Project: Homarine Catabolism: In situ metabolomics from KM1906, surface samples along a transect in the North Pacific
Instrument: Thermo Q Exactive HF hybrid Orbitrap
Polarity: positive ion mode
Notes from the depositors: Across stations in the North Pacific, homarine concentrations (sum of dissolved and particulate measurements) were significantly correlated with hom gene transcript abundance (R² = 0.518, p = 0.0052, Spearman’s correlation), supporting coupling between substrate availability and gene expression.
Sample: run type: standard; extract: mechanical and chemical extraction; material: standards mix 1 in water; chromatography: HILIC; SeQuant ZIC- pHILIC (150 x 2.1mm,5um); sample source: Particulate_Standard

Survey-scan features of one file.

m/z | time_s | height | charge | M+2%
101.071 | 496 | 4.8e4 | - | -
104.347 | 496 | 4.3e4 | - | -
182.024 | 496 | 3.5e4 | - | -
115.095 | 497 | 5.0e4 | - | -
97.051 | 497 | 3.5e4 | - | -
198.149 | 497 | 3.3e4 | - | -
359.139 | 497 | 2.9e4 | - | -
425.267 | 497 | 2.6e4 | - | -
113.071 | 497 | 2.4e4 | - | -
207.018 | 498 | 3.9e4 | - | -
327.078 | 498 | 2.9e4 | - | -
115.076 | 498 | 2.6e4 | - | -
102.034 | 499 | 9.8e4 | - | -
164.136 | 499 | 3.5e4 | - | -
172.116 | 500 | 1.2e5 | - | -
374.102 | 500 | 3.5e4 | - | -
273.127 | 500 | 3.3e4 | - | -
289.248 | 500 | 3.1e4 | - | -
298.137 | 500 | 3.0e4 | - | -
198.128 | 500 | 2.9e4 | - | -
142.054 | 500 | 4.5e4 | - | -
234.185 | 500 | 4.0e4 | - | -
378.133 | 500 | 3.3e4 | - | -
101.060 | 500 | 3.1e4 | - | -
137.058 | 500 | 2.9e4 | - | -
158.096 | 500 | 2.4e4 | - | -
103.055 | 501 | 8.5e4 | - | -
278.102 | 501 | 7.2e4 | - | -
127.075 | 501 | 2.5e4 | - | -
145.105 | 501 | 2.5e4 | - | -
118.035 | 501 | 2.4e4 | - | -
373.106 | 502 | 6.7e4 | - | -
168.044 | 502 | 4.0e4 | - | -
232.097 | 502 | 3.9e4 | - | -
126.066 | 502 | 3.2e4 | - | -
536.165 | 502 | 3.2e4 | - | -
188.128 | 502 | 3.0e4 | - | -
90.526 | 502 | 2.8e4 | - | -
123.117 | 502 | 2.8e4 | - | -
202.144 | 502 | 2.8e4 | - | -
